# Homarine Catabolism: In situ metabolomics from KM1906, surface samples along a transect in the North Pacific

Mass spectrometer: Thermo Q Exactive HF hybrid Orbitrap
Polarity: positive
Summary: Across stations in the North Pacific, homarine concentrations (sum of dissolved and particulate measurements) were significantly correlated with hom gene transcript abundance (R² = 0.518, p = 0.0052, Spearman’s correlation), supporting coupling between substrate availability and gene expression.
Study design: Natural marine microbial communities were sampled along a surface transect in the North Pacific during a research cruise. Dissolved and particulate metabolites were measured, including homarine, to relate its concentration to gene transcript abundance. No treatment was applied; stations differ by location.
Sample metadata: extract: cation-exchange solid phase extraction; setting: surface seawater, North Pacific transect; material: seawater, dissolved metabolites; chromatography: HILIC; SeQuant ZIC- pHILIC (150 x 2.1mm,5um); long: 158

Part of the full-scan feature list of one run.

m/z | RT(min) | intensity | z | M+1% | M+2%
66.035 | 0.13 | 5.0e4 | - | - | -
140.144 | 0.13 | 3.3e4 | - | - | -
365.104 | 0.15 | 8.3e4 | - | - | -
312.230 | 0.15 | 6.1e4 | - | - | -
68.050 | 0.15 | 5.6e4 | - | - | -
227.390 | 0.15 | 5.2e4 | - | - | -
434.162 | 0.15 | 4.7e4 | - | - | -
73.079 | 0.15 | 3.5e4 | - | - | -
232.114 | 0.15 | 3.3e4 | - | - | -
130.065 | 0.15 | 3.3e4 | - | - | -
408.146 | 0.16 | 6.2e4 | - | - | -
101.080 | 0.16 | 3.6e4 | - | - | -
358.234 | 0.16 | 2.9e4 | - | - | -
112.051 | 0.18 | 4.0e4 | - | - | -
286.213 | 0.18 | 3.8e4 | - | - | -
113.071 | 0.18 | 2.7e4 | - | - | -
142.159 | 0.18 | 2.6e4 | - | - | -
129.139 | 0.18 | 2.6e4 | - | - | -
195.088 | 0.19 | 3.8e4 | - | - | -
381.385 | 0.19 | 2.6e4 | - | - | -
153.091 | 0.19 | 1.9e4 | - | - | -
103.095 | 0.21 | 2.4e4 | - | - | -
196.081 | 0.21 | 2.4e4 | - | - | -
319.055 | 0.22 | 3.1e4 | - | - | -
161.165 | 0.22 | 1.9e4 | - | - | -
159.102 | 0.22 | 1.8e4 | - | - | -
178.986 | 0.24 | 2.7e4 | - | - | -
127.076 | 0.24 | 2.1e4 | - | - | -
84.057 | 0.24 | 1.9e4 | - | - | -
117.066 | 0.24 | 1.9e4 | - | - | -
105.045 | 0.25 | 3.2e4 | - | - | -
117.103 | 0.25 | 3.0e4 | - | - | -
159.092 | 0.25 | 2.2e4 | - | - | -
208.935 | 0.25 | 1.9e4 | - | - | -
157.097 | 0.25 | 1.9e4 | - | - | -
162.907 | 0.25 | 1.5e4 | - | - | -
340.268 | 0.27 | 6.8e4 | - | - | -
318.301 | 0.27 | 1.9e4 | - | - | -
184.889 | 0.27 | 1.9e4 | - | - | -
288.113 | 0.29 | 6.1e4 | - | - | -
384.359 | 0.29 | 3.3e4 | - | - | -
91.051 | 0.29 | 3.2e4 | - | - | -
186.953 | 0.29 | 2.5e4 | - | - | -
427.141 | 0.29 | 2.3e4 | - | - | -
65.027 | 0.29 | 1.8e4 | - | - | -
536.167 | 0.30 | 2.7e4 | - | - | -
140.082 | 0.30 | 1.6e4 | - | - | -
80.949 | 0.30 | 1.6e4 | - | - | -
133.064 | 0.30 | 1.5e4 | - | - | -
72.045 | 0.32 | 2.1e4 | - | - | -
184.038 | 0.33 | 2.7e4 | - | - | -
313.176 | 0.33 | 2.5e4 | - | - | -
225.135 | 0.35 | 2.4e4 | - | - | -
124.076 | 0.35 | 1.6e4 | - | - | -
93.045 | 0.36 | 3.4e4 | - | - | -
60.058 | 0.36 | 1.8e4 | - | - | -
111.081 | 0.36 | 1.7e4 | - | - | -
196.081 | 0.38 | 1.9e4 | - | - | -
319.055 | 0.40 | 2.3e4 | - | - | -
141.984 | 0.40 | 2.1e4 | - | - | -
325.081 | 0.40 | 1.7e4 | - | - | -
207.018 | 0.41 | 3.5e4 | - | - | -
428.276 | 0.41 | 2.9e4 | - | - | -
360.181 | 0.41 | 1.7e4 | - | - | -
140.011 | 0.41 | 1.6e4 | - | - | -
111.056 | 0.43 | 2.9e4 | - | - | -
126.092 | 0.43 | 2.0e4 | - | - | -
171.102 | 0.43 | 1.5e4 | - | - | -
141.114 | 0.44 | 6.6e4 | - | - | -
139.988 | 0.44 | 5.0e4 | - | - | -
227.385 | 0.44 | 2.1e4 | - | - | -
306.182 | 0.44 | 1.9e4 | - | - | -
234.071 | 0.44 | 1.7e4 | - | - | -
120.081 | 0.44 | 1.6e4 | - | - | -
359.206 | 0.44 | 1.5e4 | - | - | -
338.057 | 0.46 | 2.3e4 | - | - | -
155.107 | 0.46 | 2.0e4 | - | - | -
143.107 | 0.46 | 1.6e4 | - | - | -
119.086 | 0.46 | 1.6e4 | - | - | -
212.165 | 0.46 | 1.6e4 | - | - | -
141.091 | 0.46 | 1.5e4 | - | - | -
342.108 | 0.47 | 6.0e4 | - | - | -
255.075 | 0.47 | 3.8e4 | - | - | -
371.328 | 0.47 | 2.0e4 | - | - | -
356.280 | 0.47 | 1.9e4 | - | - | -
381.385 | 0.47 | 1.8e4 | - | - | -
394.353 | 0.47 | 1.7e4 | - | - | -
416.374 | 0.47 | 1.7e4 | - | - | -
213.094 | 0.47 | 1.7e4 | - | - | -
399.395 | 0.47 | 1.5e4 | - | - | -
164.067 | 0.47 | 1.5e4 | - | - | -
339.088 | 0.49 | 2.8e4 | - | - | -
273.254 | 0.49 | 2.3e4 | - | - | -
289.249 | 0.50 | 2.8e4 | - | - | -
166.975 | 0.52 | 2.1e4 | - | - | -
310.061 | 0.52 | 1.5e4 | - | - | -
141.114 | 0.53 | 7.2e4 | - | - | -
400.888 | 0.53 | 5.6e4 | - | - | -
116.053 | 0.53 | 3.0e4 | - | - | -
262.144 | 0.55 | 1.9e4 | - | - | -
182.023 | 0.55 | 1.6e4 | - | - | -
227.380 | 0.56 | 1.7e4 | - | - | -
408.369 | 0.60 | 1.7e4 | - | - | -
234.186 | 0.61 | 3.2e4 | - | - | -
235.081 | 0.61 | 2.5e4 | - | - | -
148.040 | 0.61 | 1.5e4 | - | - | -
243.055 | 0.63 | 3.5e4 | - | - | -
401.888 | 0.63 | 1.5e4 | - | - | -
183.030 | 0.64 | 2.1e4 | - | - | -
123.041 | 0.64 | 1.9e4 | - | - | -
141.091 | 0.64 | 1.8e4 | - | - | -
95.019 | 0.64 | 1.6e4 | - | - | -
80.949 | 0.67 | 1.6e4 | - | - | -
141.114 | 0.69 | 7.2e4 | - | - | -
314.148 | 0.69 | 2.5e4 | - | - | -
181.015 | 0.70 | 2.0e4 | - | - | -
84.058 | 0.72 | 3.1e4 | - | - | -
170.118 | 0.73 | 1.6e4 | - | - | -
142.142 | 0.77 | 1.7e4 | - | - | -
304.176 | 0.78 | 2.3e4 | - | - | -
432.239 | 0.78 | 1.6e4 | - | - | -
359.205 | 0.78 | 1.5e4 | - | - | -
227.374 | 0.80 | 1.9e4 | - | - | -
106.066 | 0.80 | 1.6e4 | - | - | -
318.301 | 0.80 | 1.6e4 | - | - | -
188.027 | 0.80 | 1.6e4 | - | - | -
256.264 | 0.81 | 3.6e4 | - | - | -
234.918 | 0.81 | 3.2e4 | - | - | -
399.892 | 0.81 | 1.8e4 | - | - | -
105.034 | 0.81 | 1.5e4 | - | - | -
381.385 | 0.83 | 1.6e4 | - | - | -
74.061 | 0.84 | 4.5e4 | - | - | -
244.264 | 0.84 | 2.4e4 | - | - | -
493.328 | 0.84 | 2.0e4 | - | - | -
98.061 | 0.84 | 1.7e4 | - | - | -
422.869 | 0.84 | 1.6e4 | - | - | -
156.102 | 0.86 | 1.6e4 | - | - | -
102.128 | 0.87 | 8.0e4 | - | - | -
139.076 | 0.87 | 1.9e4 | - | - | -
478.866 | 0.87 | 1.7e4 | - | - | -
168.946 | 0.89 | 3.6e4 | - | - | -
104.037 | 0.89 | 1.5e4 | - | - | -
153.128 | 0.92 | 1.5e4 | - | - | -
227.367 | 0.94 | 1.7e4 | - | - | -
251.223 | 0.95 | 1.8e4 | - | - | -
154.087 | 0.95 | 1.7e4 | - | - | -
322.911 | 0.97 | 1.8e4 | - | - | -
147.081 | 1.00 | 1.8e4 | - | - | -
334.945 | 1.00 | 1.5e4 | - | - | -
96.045 | 1.01 | 5.4e4 | - | - | -
96.056 | 1.01 | 4.4e4 | - | - | -
105.045 | 1.01 | 4.0e4 | - | - | -
120.056 | 1.01 | 3.1e4 | - | - | -
332.186 | 1.01 | 2.8e4 | - | - | -
84.056 | 1.01 | 2.6e4 | - | - | -
85.052 | 1.01 | 2.6e4 | - | - | -
397.167 | 1.01 | 1.9e4 | - | - | -
416.374 | 1.01 | 1.7e4 | - | - | -
120.081 | 1.01 | 1.7e4 | - | - | -
284.295 | 1.01 | 1.6e4 | - | - | -
202.217 | 1.01 | 1.6e4 | - | - | -
70.041 | 1.01 | 1.5e4 | - | - | -
73.040 | 1.01 | 1.5e4 | - | - | -
114.128 | 1.01 | 1.5e4 | - | - | -
111.067 | 1.03 | 3.1e4 | - | - | -
110.072 | 1.03 | 3.0e4 | - | - | -
191.111 | 1.03 | 1.8e4 | - | - | -
199.144 | 1.03 | 1.8e4 | - | - | -
105.070 | 1.03 | 1.8e4 | - | - | -
137.057 | 1.03 | 1.5e4 | - | - | -
335.979 | 1.05 | 3.5e4 | - | - | -
107.061 | 1.05 | 3.3e4 | - | - | -
106.053 | 1.05 | 3.1e4 | - | - | -
256.166 | 1.05 | 2.1e4 | - | - | -
172.133 | 1.05 | 1.8e4 | - | - | -
126.066 | 1.05 | 1.7e4 | - | - | -
113.046 | 1.05 | 1.5e4 | - | - | -
212.033 | 1.06 | 3.2e4 | - | - | -
384.146 | 1.06 | 2.2e4 | - | - | -
246.243 | 1.06 | 1.6e4 | - | - | -
227.361 | 1.08 | 2.1e4 | - | - | -
156.991 | 1.09 | 2.6e4 | - | - | -
262.238 | 1.09 | 1.6e4 | - | - | -
382.878 | 1.11 | 1.9e4 | - | - | -
382.130 | 1.11 | 1.6e4 | - | - | -
316.285 | 1.11 | 1.6e4 | - | - | -
275.278 | 1.12 | 2.0e4 | - | - | -
156.102 | 1.12 | 1.5e4 | - | - | -
218.212 | 1.14 | 2.0e4 | - | - | -
83.086 | 1.14 | 1.7e4 | - | - | -
325.081 | 1.14 | 1.6e4 | - | - | -
126.075 | 1.15 | 2.0e4 | - | - | -
166.050 | 1.15 | 1.7e4 | - | - | -
117.139 | 1.15 | 1.6e4 | - | - | -
227.201 | 1.15 | 1.5e4 | - | - | -
141.114 | 1.17 | 7.0e4 | - | - | -
69.045 | 1.17 | 4.1e4 | - | - | -
91.030 | 1.18 | 6.4e4 | - | - | -
399.109 | 1.18 | 1.9e4 | - | - | -
482.406 | 1.18 | 1.7e4 | - | - | -
